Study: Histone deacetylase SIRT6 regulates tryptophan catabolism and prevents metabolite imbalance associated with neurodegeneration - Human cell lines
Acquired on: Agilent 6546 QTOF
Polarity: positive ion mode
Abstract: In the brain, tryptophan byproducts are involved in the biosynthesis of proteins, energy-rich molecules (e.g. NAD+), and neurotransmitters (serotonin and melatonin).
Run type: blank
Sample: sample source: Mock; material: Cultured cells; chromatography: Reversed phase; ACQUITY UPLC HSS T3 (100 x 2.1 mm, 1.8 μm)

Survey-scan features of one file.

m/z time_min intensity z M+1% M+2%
145.170 14.06 2.2e4 - - -
577.517 14.06 9.4e3 - - -
326.269 14.08 1.8e4 - - -
100.075 14.08 8.6e3 - - -
195.174 14.10 4.8e4 - - -
211.169 14.10 2.2e4 - - -
172.169 14.10 2.0e4 - - -
322.271 14.10 1.8e4 - - -
266.222 14.10 1.1e4 - - -
888.565 14.12 8.0e3 - - -
204.138 14.14 3.5e4 - - -
892.539 14.14 1.1e4 - - -
266.247 14.16 1.3e4 - - -
735.498 14.16 1.0e4 - - -
572.435 14.16 9.7e3 - - -
877.560 14.16 8.8e3 - - -
338.265 14.18 4.0e4 - - -
316.284 14.18 3.6e4 - - -
848.513 14.18 2.7e4 1 64 -
235.132 14.18 1.7e4 - - -
455.344 14.18 1.6e4 - - -
859.528 14.18 1.4e4 - - -
853.474 14.18 1.4e4 1 60 -
209.153 14.20 2.9e4 - - -
826.537 14.20 1.4e4 - - -
528.409 14.20 1.3e4 - - -
606.553 14.20 9.2e3 - - -
804.484 14.22 4.7e4 1 54 -
833.514 14.22 1.8e4 - - -
809.442 14.22 1.7e4 1 50 -
295.226 14.22 1.6e4 - - -
832.501 14.22 1.1e4 - - -
760.461 14.27 4.9e4 1 48 14
734.495 14.27 2.0e4 - - -
484.383 14.27 2.0e4 - - -
882.515 14.27 9.5e3 - - -
489.338 14.27 8.8e3 - - -
765.416 14.29 1.7e4 - - -
818.588 14.29 1.3e4 - - -
788.489 14.29 8.4e3 - - -
